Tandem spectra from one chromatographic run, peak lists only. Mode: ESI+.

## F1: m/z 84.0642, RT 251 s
strong (>30%): 56.050
weak (<5%): 57.070 67.055 69.058

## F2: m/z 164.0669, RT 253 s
strong (>30%): 100.025 141.025
medium (5-30%): 54.035 56.965 82.014 118.035 123.040 140.982
weak (<5%): 80.945 103.007 117.966 118.065 120.102 136.075 140.030 141.051 164.070

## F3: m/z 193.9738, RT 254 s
strong (>30%): 135.044
medium (5-30%): 58.066 107.049 138.055
weak (<5%): 54.035 56.965

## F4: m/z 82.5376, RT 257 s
strong (>30%): 55.055 56.966 71.030
medium (5-30%): 71.893

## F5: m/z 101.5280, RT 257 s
strong (>30%): 56.965 79.018
medium (5-30%): 70.013 88.023

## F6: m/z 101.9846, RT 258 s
strong (>30%): 56.965 79.018
medium (5-30%): 70.013 88.023

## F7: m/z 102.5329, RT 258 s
strong (>30%): 56.965 79.018
medium (5-30%): 70.013 88.023

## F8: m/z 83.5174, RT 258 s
strong (>30%): 56.050
medium (5-30%): 59.965 75.337 77.323

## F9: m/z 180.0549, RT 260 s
strong (>30%): 56.965
medium (5-30%): 97.992 116.002 174.985
weak (<5%): 54.035 105.034 139.018 156.974

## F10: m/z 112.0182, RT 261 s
strong (>30%): 56.965 68.008 77.013 89.002 98.008
medium (5-30%): 60.045 61.040 86.018 107.013

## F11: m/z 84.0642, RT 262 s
strong (>30%): 56.050
medium (5-30%): 67.055

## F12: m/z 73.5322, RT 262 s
strong (>30%): 56.050 57.034
medium (5-30%): 71.178 71.181

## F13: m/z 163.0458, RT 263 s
strong (>30%): 139.982 140.030 163.046
medium (5-30%): 80.945 84.960 105.034 116.966 122.019 138.034
weak (<5%): 98.956

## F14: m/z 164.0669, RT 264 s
strong (>30%): 100.025 141.025
medium (5-30%): 82.014 118.035 123.040 140.029 140.982
weak (<5%): 105.034 117.966 118.065 141.050

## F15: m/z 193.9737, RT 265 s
strong (>30%): 135.044
medium (5-30%): 58.066 107.049

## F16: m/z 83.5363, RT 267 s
strong (>30%): 56.050 70.955
medium (5-30%): 64.918 70.951

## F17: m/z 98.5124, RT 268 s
strong (>30%): 56.965
weak (<5%): 70.066

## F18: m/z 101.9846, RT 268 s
strong (>30%): 56.965 79.018
medium (5-30%): 70.013 88.023

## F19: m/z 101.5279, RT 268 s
strong (>30%): 56.965 79.018
medium (5-30%): 70.013 88.024

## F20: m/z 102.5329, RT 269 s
strong (>30%): 56.965 79.018
medium (5-30%): 70.013 88.024

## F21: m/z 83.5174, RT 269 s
strong (>30%): 56.050
medium (5-30%): 55.055 64.890

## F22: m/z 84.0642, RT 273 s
strong (>30%): 56.050
weak (<5%): 57.071

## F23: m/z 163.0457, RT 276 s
strong (>30%): 139.982 140.030 163.046
medium (5-30%): 80.946 84.960 105.034 116.966 122.019 138.034
weak (<5%): 98.956

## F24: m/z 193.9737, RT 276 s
strong (>30%): 135.044
medium (5-30%): 58.066 107.049
weak (<5%): 56.965

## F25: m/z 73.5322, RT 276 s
strong (>30%): 56.050 57.034
medium (5-30%): 50.230 50.449 52.416 56.592 57.071

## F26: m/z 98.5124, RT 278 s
strong (>30%): 56.965
weak (<5%): 70.066

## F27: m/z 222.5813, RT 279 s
strong (>30%): 56.965 103.007 176.980 188.023 199.996 202.039
medium (5-30%): 54.035 84.996 97.992 107.976 121.017 125.986 140.002 158.012 163.018 170.012 171.991 181.986 182.012 184.028 194.991 200.023

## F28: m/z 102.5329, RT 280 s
strong (>30%): 56.965 79.018
medium (5-30%): 70.013 88.023

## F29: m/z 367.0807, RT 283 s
strong (>30%): 84.960 367.080
medium (5-30%): 56.965 102.970 103.007 125.986 140.002 158.012 184.028 191.013 202.038 209.023 210.007 228.017 235.038 263.033
weak (<5%): 70.981 121.017 163.017 188.023 251.033 281.044

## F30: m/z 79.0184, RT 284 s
strong (>30%): 63.998 70.143 79.022
medium (5-30%): 54.342 61.011
weak (<5%): 54.268

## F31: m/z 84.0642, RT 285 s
strong (>30%): 56.050
weak (<5%): 67.055

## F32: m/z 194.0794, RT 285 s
strong (>30%): 135.044
medium (5-30%): 58.066 100.025 107.049
weak (<5%): 56.965 82.014 112.024 152.947 170.957

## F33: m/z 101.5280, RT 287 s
strong (>30%): 56.965 79.018
medium (5-30%): 70.013 88.023

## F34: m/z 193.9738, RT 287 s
strong (>30%): 135.044
medium (5-30%): 58.066 107.049

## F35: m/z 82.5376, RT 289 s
strong (>30%): 55.055 56.965 61.636 70.720 70.773 70.777 76.309

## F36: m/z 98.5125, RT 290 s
strong (>30%): 56.965
weak (<5%): 70.066

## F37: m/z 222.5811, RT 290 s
strong (>30%): 176.980 199.996
medium (5-30%): 54.035 56.965 103.007 121.017 158.969 163.017 170.012 181.986 184.028 188.023 194.991 202.038
weak (<5%): 84.996 97.992 125.986 158.012 171.992 174.985 182.011 200.022

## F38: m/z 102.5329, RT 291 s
strong (>30%): 56.965 79.018
medium (5-30%): 70.013 88.023

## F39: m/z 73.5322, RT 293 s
strong (>30%): 56.050 57.034
medium (5-30%): 55.055 57.071 58.738

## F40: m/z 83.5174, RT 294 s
strong (>30%): 56.050
medium (5-30%): 55.055 60.158 71.798

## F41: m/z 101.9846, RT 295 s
strong (>30%): 56.965 79.018
medium (5-30%): 70.013 88.023

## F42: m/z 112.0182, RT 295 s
strong (>30%): 56.966 77.013 86.019 89.002 98.007
medium (5-30%): 61.040 68.008 79.996

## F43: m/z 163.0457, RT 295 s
strong (>30%): 140.030 163.046
medium (5-30%): 80.945 116.966 122.019 138.034 139.982
weak (<5%): 84.960 98.956 105.033

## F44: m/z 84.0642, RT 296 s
strong (>30%): 56.050
weak (<5%): 55.055 67.055

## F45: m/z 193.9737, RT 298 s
strong (>30%): 135.044
medium (5-30%): 58.066 107.049
weak (<5%): 152.947

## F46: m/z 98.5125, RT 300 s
strong (>30%): 56.965
weak (<5%): 70.066

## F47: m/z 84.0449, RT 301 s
strong (>30%): 84.045
medium (5-30%): 56.050

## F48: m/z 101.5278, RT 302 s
strong (>30%): 56.965 79.018
medium (5-30%): 70.013 88.023

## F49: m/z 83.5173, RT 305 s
strong (>30%): 56.050 70.972
medium (5-30%): 60.966

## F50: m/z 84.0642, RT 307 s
strong (>30%): 56.050
weak (<5%): 55.055

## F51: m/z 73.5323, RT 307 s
strong (>30%): 56.050 57.034
medium (5-30%): 51.159 55.055 57.071 59.071 71.799

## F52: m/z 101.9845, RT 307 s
strong (>30%): 56.965 79.018
medium (5-30%): 70.013 88.024

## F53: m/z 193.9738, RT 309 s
strong (>30%): 135.044
medium (5-30%): 58.066 107.049
weak (<5%): 170.958

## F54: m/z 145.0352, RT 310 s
strong (>30%): 122.019
medium (5-30%): 78.997 97.008 121.966 145.035
weak (<5%): 60.987 62.930 104.009

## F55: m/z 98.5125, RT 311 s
strong (>30%): 56.965
weak (<5%): 70.066

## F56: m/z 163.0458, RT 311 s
strong (>30%): 140.030 163.046
medium (5-30%): 80.945 84.960 105.034 116.966 122.019 138.034 139.982
weak (<5%): 56.965 98.956 129.062

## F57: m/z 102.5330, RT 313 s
strong (>30%): 56.965 79.018
medium (5-30%): 70.013 88.023

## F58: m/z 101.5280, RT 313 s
strong (>30%): 56.965 79.018
medium (5-30%): 70.013 88.023
weak (<5%): 59.061

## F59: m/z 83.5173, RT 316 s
strong (>30%): 56.050
medium (5-30%): 54.766 61.229 62.545 80.233

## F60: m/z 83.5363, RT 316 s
strong (>30%): 56.050 69.736

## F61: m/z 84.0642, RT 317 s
strong (>30%): 56.050
weak (<5%): 67.055

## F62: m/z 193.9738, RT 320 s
strong (>30%): 135.044
medium (5-30%): 58.066 107.049
weak (<5%): 56.966 152.947 170.958 173.101 176.070 182.106

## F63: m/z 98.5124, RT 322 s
strong (>30%): 56.965

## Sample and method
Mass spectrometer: Q Exactive Plus
Study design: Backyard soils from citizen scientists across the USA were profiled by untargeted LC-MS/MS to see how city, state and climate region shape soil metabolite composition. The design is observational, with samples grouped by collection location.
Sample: setting: city: Rio Linda; material: backyard soil; method: C18 reverse phase, positive mode, Q Exactive Plus; extract: methanol/dichloromethane/ethyl acetate/acetonitrile 1:1:1:1; state: CA
Study: Universtiy of Oklahoma USA soils 2019
